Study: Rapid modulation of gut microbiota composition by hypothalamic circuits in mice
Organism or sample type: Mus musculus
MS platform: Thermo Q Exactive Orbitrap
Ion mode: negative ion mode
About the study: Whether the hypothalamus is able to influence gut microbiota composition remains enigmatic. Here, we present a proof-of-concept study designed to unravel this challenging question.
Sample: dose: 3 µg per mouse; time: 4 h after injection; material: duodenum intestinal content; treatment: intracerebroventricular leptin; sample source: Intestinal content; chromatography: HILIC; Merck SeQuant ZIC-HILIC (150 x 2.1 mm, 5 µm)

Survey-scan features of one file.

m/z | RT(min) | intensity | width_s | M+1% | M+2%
68.996 | 30.54 | 1.0e6 | 49 | - | -
92.008 | 30.65 | 1.6e6 | 19 | - | -
149.996 | 30.75 | 5.6e6 | 39 | - | -
91.004 | 30.86 | 8.2e7 | 52 | - | -
61.988 | 30.86 | 8.8e6 | 45 | - | -
80.975 | 30.86 | 1.2e6 | 52 | - | -
149.996 | 30.97 | 5.6e6 | 32 | - | -
128.037 | 30.97 | 1.8e6 | 42 | - | -
86.000 | 30.97 | 1.5e6 | 122 | - | -
86.000 | 31.29 | 1.5e6 | 39 | 2 | -
61.988 | 31.35 | 9.1e6 | 26 | - | -
146.967 | 31.35 | 6.9e6 | 65 | - | -
128.037 | 31.35 | 1.6e6 | 23 | - | -
91.004 | 31.51 | 7.9e7 | 29 | - | -
149.996 | 31.78 | 5.5e6 | 29 | - | -
128.037 | 31.78 | 1.7e6 | 16 | - | -
92.008 | 31.88 | 1.8e6 | 19 | - | -
80.975 | 31.94 | 1.1e6 | 45 | - | -
146.967 | 32.21 | 7.9e6 | 45 | - | -
91.004 | 32.26 | 8.0e7 | 52 | 2 | -
149.996 | 32.26 | 5.8e6 | 29 | - | -
128.037 | 32.26 | 1.6e6 | 35 | - | -
89.025 | 32.26 | 1.4e6 | 16 | - | -
68.996 | 32.26 | 9.8e5 | 58 | - | -
61.988 | 32.31 | 9.7e6 | 68 | - | -
86.000 | 32.37 | 1.4e6 | 16 | - | -
80.975 | 32.47 | 1.2e6 | 16 | - | -
89.025 | 32.53 | 1.3e6 | 16 | - | -
149.996 | 32.74 | 5.8e6 | 16 | - | -
80.975 | 32.80 | 1.0e6 | 10 | - | -
92.008 | 32.85 | 1.8e6 | 16 | - | -
89.025 | 32.85 | 1.4e6 | 16 | - | -
